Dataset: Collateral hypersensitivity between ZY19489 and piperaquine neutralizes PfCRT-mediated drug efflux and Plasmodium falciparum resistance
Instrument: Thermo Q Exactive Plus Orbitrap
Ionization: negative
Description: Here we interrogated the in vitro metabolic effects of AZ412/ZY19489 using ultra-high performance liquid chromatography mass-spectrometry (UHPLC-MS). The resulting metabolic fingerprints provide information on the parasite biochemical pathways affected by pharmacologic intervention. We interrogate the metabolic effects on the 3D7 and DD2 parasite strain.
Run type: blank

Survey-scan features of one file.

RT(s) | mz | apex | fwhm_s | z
1147 | 525.392 | 1.3e5 | 6 | -
1147 | 356.282 | 9.7e4 | 6 | -
1147 | 483.345 | 8.4e4 | 7 | -
1147 | 498.393 | 8.2e4 | 6 | -
1147 | 490.265 | 7.4e4 | 5 | -
1147 | 440.123 | 7.2e4 | 4 | -
1147 | 362.231 | 6.6e4 | 5 | -
1147 | 280.151 | 6.0e4 | 4 | -
1147 | 495.382 | 5.6e4 | 24 | -
1147 | 527.408 | 5.6e4 | 5 | -
1147 | 349.222 | 5.4e4 | 22 | -
1148 | 347.205 | 4.9e5 | 7 | 1
1148 | 300.183 | 4.8e5 | 23 | 1
1148 | 469.330 | 3.1e5 | 6 | 1
1148 | 271.204 | 1.5e5 | 19 | -
1148 | 541.387 | 9.1e4 | 5 | -
1148 | 654.425 | 8.6e4 | 3 | -
1148 | 524.408 | 8.1e4 | 8 | -
1148 | 346.209 | 7.4e4 | 5 | -
1148 | 297.172 | 6.7e4 | 21 | -
1148 | 376.194 | 6.7e4 | 4 | -
1148 | 306.172 | 5.9e4 | 40 | -
1148 | 444.296 | 5.4e4 | 4 | -
1148 | 375.198 | 5.2e4 | 4 | -
1148 | 420.223 | 8.5e4 | 5 | -
1148 | 577.435 | 5.5e4 | 3 | -
1149 | 553.387 | 5.2e5 | 4 | 1
1149 | 250.218 | 1.9e5 | 5 | -
1149 | 542.419 | 1.2e5 | 6 | -
1149 | 582.487 | 8.8e4 | 6 | -
1149 | 335.199 | 7.1e4 | 15 | -
1149 | 372.221 | 4.9e5 | 5 | 1
1149 | 308.188 | 2.1e5 | 25 | -
1149 | 346.180 | 1.9e5 | 6 | -
1149 | 392.207 | 1.7e5 | 5 | -
1149 | 621.414 | 1.7e5 | 4 | 1
1149 | 537.356 | 1.4e5 | 6 | 1
1149 | 317.201 | 1.2e5 | 8 | -
1149 | 526.460 | 1.1e5 | 8 | -
1149 | 566.419 | 8.6e4 | 6 | -
1149 | 367.225 | 8.0e4 | 33 | -
1149 | 340.306 | 7.5e4 | 6 | -
1149 | 327.266 | 6.6e4 | 6 | -
1149 | 591.403 | 6.0e4 | 4 | -
1149 | 357.213 | 5.5e4 | 20 | -
1149 | 252.172 | 5.5e4 | 3 | -
1149 | 575.370 | 5.4e4 | 3 | -
1149 | 593.419 | 5.1e4 | 6 | -
1150 | 415.232 | 2.8e5 | 5 | 1
1150 | 371.225 | 1.1e5 | 5 | -
1150 | 295.175 | 1.1e5 | 8 | -
1150 | 539.372 | 9.3e4 | 11 | -
1150 | 610.446 | 8.5e4 | 5 | -
1150 | 650.513 | 8.2e4 | 5 | -
1150 | 461.183 | 7.0e4 | 7 | -
1150 | 433.315 | 6.4e4 | 5 | -
1150 | 269.224 | 5.9e4 | 4 | -
1150 | 592.435 | 5.3e4 | 3 | -
1150 | 290.154 | 5.3e4 | 3 | -
1151 | 406.191 | 1.9e5 | 5 | -
1151 | 434.311 | 1.3e5 | 6 | -
1151 | 305.201 | 8.2e4 | 5 | -
1151 | 318.193 | 6.0e4 | 4 | -
1151 | 264.035 | 5.5e4 | 37 | -
1151 | 479.387 | 5.2e4 | 5 | -
1151 | 385.308 | 2.4e5 | 16 | 1
1151 | 411.240 | 1.7e5 | 5 | -
1151 | 389.246 | 1.4e5 | 6 | -
1151 | 313.167 | 1.2e5 | 5 | -
1151 | 481.402 | 7.3e4 | 8 | -
1151 | 566.455 | 6.6e4 | 8 | -
1151 | 348.177 | 6.5e4 | 5 | -
1152 | 294.172 | 5.5e5 | 8 | -
1152 | 365.246 | 3.2e5 | 7 | 1
1152 | 555.476 | 6.4e4 | 6 | -
1152 | 652.602 | 6.3e4 | 3 | -
1152 | 352.178 | 6.0e4 | 5 | -
1152 | 623.503 | 5.8e4 | 3 | -
1152 | 325.203 | 5.2e4 | 6 | -
1152 | 319.217 | 4.9e5 | 5 | 1
1152 | 346.261 | 3.0e5 | 6 | 1
1152 | 373.313 | 2.7e5 | 5 | -
1152 | 395.329 | 2.4e5 | 6 | 1
1152 | 408.280 | 2.0e5 | 5 | -
1152 | 418.317 | 1.7e5 | 5 | -
1152 | 394.295 | 1.4e5 | 5 | -
1152 | 362.256 | 1.3e5 | 6 | -
1152 | 353.209 | 7.1e4 | 21 | -
1152 | 322.217 | 6.1e4 | 4 | -
1153 | 426.324 | 1.4e5 | 8 | -
1153 | 417.320 | 9.1e4 | 3 | -
1153 | 295.156 | 8.2e4 | 8 | -
1153 | 267.161 | 8.0e4 | 17 | -
1154 | 332.245 | 3.3e5 | 6 | 1
1154 | 309.256 | 2.7e5 | 5 | 1
1154 | 455.314 | 1.3e5 | 8 | -
1154 | 341.198 | 1.1e5 | 6 | -
1154 | 541.460 | 9.7e4 | 5 | -
1154 | 350.175 | 6.5e4 | 4 | -
1154 | 387.305 | 6.2e4 | 6 | -
1154 | 577.424 | 5.9e4 | 6 | -
1154 | 273.172 | 5.6e4 | 3 | -
1155 | 315.266 | 3.7e5 | 7 | 1
1155 | 281.177 | 2.6e5 | 8 | 1
1155 | 264.138 | 2.5e5 | 5 | -
1155 | 380.209 | 1.6e5 | 10 | 1
1155 | 579.512 | 1.4e5 | 4 | -
1155 | 332.272 | 1.4e5 | 6 | -
1155 | 382.309 | 9.3e4 | 6 | -
1155 | 384.313 | 8.7e4 | 9 | -
1155 | 593.492 | 6.8e4 | 3 | -
1155 | 416.322 | 6.7e4 | 9 | -
1155 | 336.303 | 6.2e4 | 4 | -
1155 | 355.298 | 6.0e4 | 9 | -
1155 | 371.264 | 5.4e4 | 5 | -
1155 | 332.183 | 1.0e5 | 9 | -
1155 | 296.224 | 6.8e4 | 24 | -
1155 | 497.361 | 5.7e4 | 13 | -
1155 | 304.214 | 5.7e4 | 8 | -
1155 | 466.330 | 5.3e4 | 15 | -
1156 | 330.185 | 2.0e5 | 5 | -
1156 | 388.227 | 9.5e4 | 8 | -
1156 | 467.350 | 7.3e4 | 22 | -
1156 | 323.199 | 6.9e4 | 22 | -
1156 | 549.392 | 6.1e4 | 4 | -
1156 | 302.190 | 4.2e5 | 5 | 1
1156 | 353.282 | 4.2e5 | 8 | 1
1156 | 399.251 | 3.3e5 | 8 | 1
1156 | 373.264 | 3.3e5 | 6 | 1
1156 | 509.397 | 2.1e5 | 5 | 1
1156 | 262.182 | 1.9e5 | 26 | -
1156 | 360.202 | 1.9e5 | 6 | -
1156 | 493.366 | 1.8e5 | 5 | 1
1156 | 359.212 | 1.6e5 | 9 | -
1156 | 521.397 | 1.4e5 | 4 | -
1156 | 385.236 | 1.2e5 | 21 | -
1156 | 537.392 | 1.2e5 | 5 | -
1156 | 375.207 | 1.2e5 | 6 | -
1156 | 408.313 | 1.1e5 | 5 | -
1156 | 471.345 | 1.0e5 | 7 | -
1156 | 521.361 | 9.3e4 | 6 | -
1156 | 359.206 | 8.7e4 | 5 | -
1156 | 406.244 | 8.6e4 | 8 | -
1156 | 324.238 | 6.5e4 | 10 | -
1156 | 550.387 | 6.5e4 | 9 | -
1156 | 381.314 | 6.5e4 | 18 | -
1156 | 535.377 | 6.2e4 | 5 | -
1156 | 460.274 | 6.1e4 | 4 | -
1156 | 578.418 | 6.0e4 | 5 | -
1156 | 481.330 | 5.1e4 | 7 | -
1157 | 314.235 | 3.7e5 | 9 | -
1157 | 275.187 | 1.2e5 | 9 | -
1157 | 351.230 | 1.1e5 | 69 | -
1157 | 283.204 | 9.7e4 | 20 | -
1157 | 368.209 | 8.4e4 | 50 | -
1157 | 304.156 | 8.2e4 | 9 | -
1157 | 333.256 | 7.5e4 | 8 | -
1157 | 355.253 | 7.3e4 | 5 | -
1157 | 279.172 | 6.9e4 | 6 | -
1157 | 318.166 | 6.3e4 | 18 | -
1157 | 400.283 | 5.9e4 | 7 | -
1157 | 440.322 | 5.9e4 | 8 | -
1157 | 322.198 | 5.5e4 | 9 | -
1157 | 402.251 | 5.2e4 | 6 | -
1157 | 402.008 | 5.5e5 | 5 | 1
1157 | 391.979 | 1.7e5 | 5 | -
1157 | 320.201 | 1.7e5 | 13 | -
1157 | 446.015 | 7.9e4 | 3 | -
1157 | 435.986 | 5.1e4 | 3 | -
1158 | 316.250 | 3.4e5 | 6 | 1
1158 | 407.256 | 3.3e5 | 6 | 1
1158 | 279.209 | 3.0e5 | 8 | 1
1158 | 376.235 | 2.3e5 | 6 | 1
1158 | 460.030 | 1.6e5 | 5 | -
1158 | 343.225 | 1.4e5 | 40 | -
1158 | 333.196 | 9.9e4 | 12 | -
1158 | 390.249 | 9.3e4 | 17 | -
1158 | 303.230 | 7.4e4 | 5 | -
1158 | 538.387 | 5.7e4 | 5 | -
1158 | 354.188 | 5.5e4 | 4 | -
1158 | 316.177 | 5.5e4 | 3 | -
1158 | 542.419 | 5.3e4 | 2 | -
1158 | 393.976 | 5.2e4 | 3 | -
1158 | 265.145 | 5.1e4 | 3 | -
1159 | 380.245 | 5.3e5 | 6 | 1
1159 | 317.217 | 2.7e5 | 6 | -
1159 | 288.219 | 2.0e5 | 6 | -
1159 | 316.169 | 1.8e5 | 14 | -
1159 | 352.191 | 1.7e5 | 6 | -
1159 | 390.213 | 1.0e5 | 6 | -
1159 | 481.366 | 7.4e4 | 12 | -
1159 | 380.293 | 6.8e4 | 6 | -
1159 | 315.238 | 6.6e4 | 8 | -
1159 | 563.408 | 6.5e4 | 6 | -
1159 | 280.229 | 5.7e4 | 3 | -
1159 | 389.216 | 5.2e4 | 3 | -
1159 | 345.241 | 3.0e5 | 12 | 1
1159 | 311.976 | 1.5e5 | 4 | -
1160 | 331.180 | 5.5e5 | 9 | -
1160 | 286.203 | 5.2e5 | 15 | 1
1160 | 352.251 | 2.6e5 | 13 | -
1160 | 318.229 | 2.4e5 | 11 | -
1160 | 333.178 | 1.7e5 | 9 | -
1160 | 375.251 | 1.2e5 | 8 | -
1160 | 592.398 | 1.0e5 | 4 | -
1160 | 399.202 | 1.0e5 | 5 | -
1160 | 329.154 | 1.0e5 | 4 | -
1160 | 579.403 | 8.0e4 | 13 | -
1160 | 522.356 | 7.2e4 | 10 | -
1160 | 266.165 | 6.7e4 | 4 | -
1160 | 430.204 | 5.9e4 | 2 | -
1160 | 591.404 | 5.5e4 | 4 | -
1160 | 395.365 | 5.3e4 | 8 | -
1160 | 355.225 | 5.6e5 | 11 | 1
1160 | 401.216 | 3.4e5 | 5 | -
1160 | 366.230 | 3.4e5 | 35 | 1
1160 | 439.355 | 2.6e5 | 7 | 1
1160 | 372.240 | 2.1e5 | 21 | -
1160 | 285.219 | 1.8e5 | 30 | -
1160 | 251.177 | 1.7e5 | 6 | -
1160 | 413.340 | 1.5e5 | 7 | -
1160 | 596.430 | 1.2e5 | 5 | -
1160 | 378.191 | 1.0e5 | 5 | -
1160 | 358.205 | 9.0e4 | 5 | -
1160 | 346.204 | 8.3e4 | 18 | -
1160 | 593.382 | 7.4e4 | 3 | -
1160 | 455.387 | 7.3e4 | 30 | -
1160 | 595.398 | 6.8e4 | 3 | -
1160 | 392.176 | 6.5e4 | 3 | -
1160 | 577.388 | 5.5e4 | 3 | -
1160 | 552.403 | 5.4e4 | 7 | -
1160 | 590.372 | 5.3e4 | 2 | -
1160 | 523.340 | 5.3e4 | 5 | -
1160 | 470.398 | 5.2e4 | 5 | -
1160 | 349.191 | 5.2e4 | 13 | -
1160 | 581.419 | 5.2e4 | 6 | -
1161 | 362.218 | 2.7e5 | 6 | -
1161 | 309.172 | 1.5e5 | 7 | -
1161 | 315.194 | 1.5e5 | 10 | -
1162 | 372.221 | 2.0e5 | 6 | -
1162 | 381.241 | 1.5e5 | 38 | -
1162 | 361.221 | 1.1e5 | 6 | -
1162 | 415.232 | 1.0e5 | 7 | -
1162 | 345.277 | 7.5e4 | 7 | -
1162 | 264.035 | 5.7e4 | 10 | -
1162 | 606.414 | 5.2e4 | 4 | -
1162 | 359.292 | 4.5e5 | 7 | 1
1162 | 346.225 | 1.8e5 | 20 | -
1162 | 345.196 | 1.4e5 | 7 | -
1162 | 417.320 | 1.3e5 | 10 | -
1162 | 406.192 | 9.6e4 | 6 | -
1162 | 622.518 | 9.5e4 | 3 | -
1162 | 318.193 | 7.1e4 | 5 | -
1162 | 366.249 | 6.4e4 | 13 | -
1162 | 537.356 | 5.4e4 | 3 | -
1162 | 285.172 | 5.3e4 | 9 | -
1163 | 373.313 | 3.2e5 | 9 | 1
1163 | 418.317 | 3.0e5 | 10 | 1
1163 | 394.295 | 1.7e5 | 9 | -
1163 | 299.271 | 9.4e4 | 7 | -
1163 | 258.208 | 9.2e4 | 14 | -
1163 | 645.462 | 7.9e4 | 4 | -
1163 | 461.183 | 6.9e4 | 4 | -
1163 | 423.324 | 2.9e5 | 12 | 1
1163 | 349.227 | 2.3e5 | 11 | -
1163 | 313.251 | 2.2e5 | 6 | 1
1163 | 408.280 | 2.0e5 | 9 | -
1163 | 661.566 | 9.3e4 | 3 | -
1163 | 371.329 | 8.9e4 | 6 | -
1163 | 357.313 | 8.1e4 | 8 | -
1163 | 351.224 | 7.2e4 | 5 | -
1163 | 313.166 | 6.8e4 | 5 | -
1163 | 375.243 | 6.7e4 | 12 | -
1163 | 612.534 | 5.3e4 | 3 | -
1164 | 459.271 | 4.2e5 | 5 | 1
1164 | 313.214 | 3.1e5 | 13 | -
1164 | 702.520 | 2.5e5 | 4 | 1
1164 | 458.274 | 2.2e5 | 5 | -
1164 | 697.541 | 1.3e5 | 4 | 1
1164 | 480.218 | 8.5e4 | 5 | -
1164 | 659.477 | 7.9e4 | 4 | -
1164 | 524.231 | 7.3e4 | 5 | -
1164 | 394.272 | 6.7e4 | 5 | -
1164 | 454.292 | 6.4e4 | 4 | -
1164 | 435.249 | 6.0e4 | 4 | -
1164 | 482.283 | 5.7e4 | 3 | -
1164 | 268.229 | 1.7e5 | 5 | -
1164 | 575.419 | 1.5e5 | 5 | 1
1164 | 411.263 | 1.4e5 | 5 | -
1164 | 347.212 | 1.1e5 | 18 | -
1164 | 278.213 | 7.7e4 | 17 | -
1164 | 414.299 | 7.2e4 | 8 | -
1164 | 484.377 | 5.9e4 | 17 | -
1164 | 309.183 | 5.5e4 | 7 | -
1165 | 636.461 | 1.4e5 | 3 | -
1165 | 337.287 | 7.7e4 | 14 | -
1165 | 357.248 | 7.1e4 | 15 | -
1165 | 400.255 | 6.4e4 | 6 | -
1165 | 593.419 | 6.0e4 | 11 | -
1166 | 283.240 | 2.5e5 | 8 | -
1166 | 509.361 | 1.9e5 | 6 | 1
1166 | 596.539 | 1.8e5 | 5 | 1
1166 | 449.175 | 1.7e5 | 5 | -
1166 | 329.217 | 1.6e5 | 32 | -
1166 | 595.507 | 1.2e5 | 6 | 1
1166 | 401.267 | 1.1e5 | 18 | -
1166 | 400.291 | 1.1e5 | 11 | -
1166 | 447.331 | 1.0e5 | 6 | -
1166 | 344.259 | 8.8e4 | 5 | -
1166 | 510.392 | 8.4e4 | 7 | -
1166 | 623.441 | 7.3e4 | 2 | -
1166 | 559.377 | 6.4e4 | 2 | -
1166 | 512.481 | 6.2e4 | 4 | -
1166 | 359.228 | 6.1e4 | 35 | -
1166 | 452.387 | 5.8e4 | 5 | -
1166 | 424.308 | 5.7e4 | 3 | -
1166 | 382.186 | 5.6e4 | 3 | -
1166 | 253.193 | 5.5e4 | 5 | -
1166 | 363.207 | 5.4e4 | 2 | -
1166 | 463.319 | 5.4e4 | 3 | -
1166 | 459.204 | 3.7e5 | 5 | 1
1166 | 329.209 | 2.9e5 | 6 | -
1166 | 448.327 | 2.0e5 | 6 | -
1166 | 726.498 | 1.8e5 | 5 | 1
1166 | 496.341 | 1.3e5 | 5 | -
1166 | 640.351 | 1.1e5 | 5 | -
1166 | 426.250 | 9.5e4 | 18 | -
1166 | 277.145 | 8.4e4 | 7 | -
1166 | 582.487 | 7.8e4 | 4 | -
1166 | 330.249 | 7.4e4 | 7 | -
1166 | 346.239 | 7.2e4 | 4 | -
1166 | 501.251 | 6.9e4 | 3 | -
1166 | 690.367 | 6.3e4 | 2 | -
1166 | 332.224 | 6.3e4 | 14 | -
1166 | 552.403 | 6.2e4 | 3 | -
1166 | 539.408 | 6.0e4 | 6 | -
1166 | 465.298 | 6.0e4 | 8 | -
1166 | 299.199 | 5.4e4 | 7 | -
1167 | 297.219 | 5.2e5 | 26 | 1
1167 | 368.293 | 2.5e5 | 6 | -
1167 | 322.276 | 1.3e5 | 6 | -
1167 | 348.196 | 8.6e4 | 6 | -
1167 | 293.224 | 7.7e4 | 7 | -
1167 | 390.230 | 6.7e4 | 12 | -
1167 | 410.276 | 6.0e4 | 11 | -
1167 | 404.270 | 5.5e4 | 5 | -
1167 | 401.340 | 2.6e5 | 11 | -
1167 | 263.214 | 1.6e5 | 5 | -
1167 | 479.387 | 1.1e5 | 7 | -
1167 | 579.512 | 8.7e4 | 4 | -
1168 | 316.250 | 5.5e5 | 5 | 1
1168 | 303.230 | 5.2e5 | 5 | 1
1168 | 333.219 | 2.5e5 | 5 | 1
1168 | 415.283 | 1.7e5 | 29 | -
1168 | 351.238 | 1.4e5 | 7 | -
1168 | 256.229 | 1.1e5 | 6 | -
1168 | 362.256 | 1.1e5 | 6 | -
1168 | 304.187 | 9.5e4 | 5 | -
1168 | 485.234 | 9.0e4 | 3 | -
1168 | 391.239 | 8.3e4 | 5 | -
1168 | 416.278 | 8.2e4 | 5 | -
1168 | 406.225 | 6.7e4 | 10 | -
1168 | 255.161 | 5.4e4 | 7 | -
1168 | 580.435 | 5.3e4 | 5 | -
1168 | 389.259 | 5.8e5 | 6 | 1
1168 | 302.190 | 3.5e5 | 5 | -
1168 | 293.188 | 2.8e5 | 6 | 1
1168 | 395.329 | 2.8e5 | 5 | 1
1168 | 403.190 | 1.3e5 | 5 | -
1168 | 276.198 | 9.9e4 | 7 | -
1168 | 405.254 | 9.3e4 | 9 | -
1168 | 292.206 | 8.2e4 | 3 | -
1168 | 419.227 | 6.2e4 | 3 | -
1168 | 495.382 | 5.4e4 | 7 | -
1169 | 322.203 | 1.9e5 | 36 | -
1169 | 302.235 | 1.9e5 | 7 | -
1169 | 317.224 | 1.5e5 | 5 | -
1169 | 382.225 | 1.2e5 | 37 | -
1169 | 379.225 | 7.9e4 | 14 | -
1169 | 279.172 | 6.7e4 | 4 | -
1169 | 375.251 | 6.6e4 | 5 | -
1169 | 409.308 | 6.2e4 | 6 | -
1169 | 359.212 | 5.7e4 | 7 | -
1169 | 375.230 | 5.2e4 | 9 | -
1169 | 423.252 | 5.1e4 | 13 | -
1170 | 363.230 | 2.7e5 | 6 | 1
1170 | 320.209 | 1.7e5 | 7 | -
1170 | 484.413 | 1.5e5 | 5 | -
1170 | 350.282 | 1.4e5 | 7 | -
1170 | 420.223 | 1.2e5 | 4 | -
1170 | 369.313 | 9.2e4 | 5 | -
1170 | 380.293 | 8.3e4 | 7 | -
1170 | 330.208 | 8.0e4 | 5 | -
1170 | 377.246 | 7.6e4 | 22 | -
1170 | 376.234 | 6.4e4 | 5 | -
1170 | 404.264 | 5.9e4 | 3 | -
1170 | 386.219 | 5.4e4 | 4 | -
1170 | 392.293 | 5.1e4 | 9 | -
1170 | 361.215 | 5.1e4 | 3 | -
1170 | 288.219 | 4.0e5 | 5 | 1
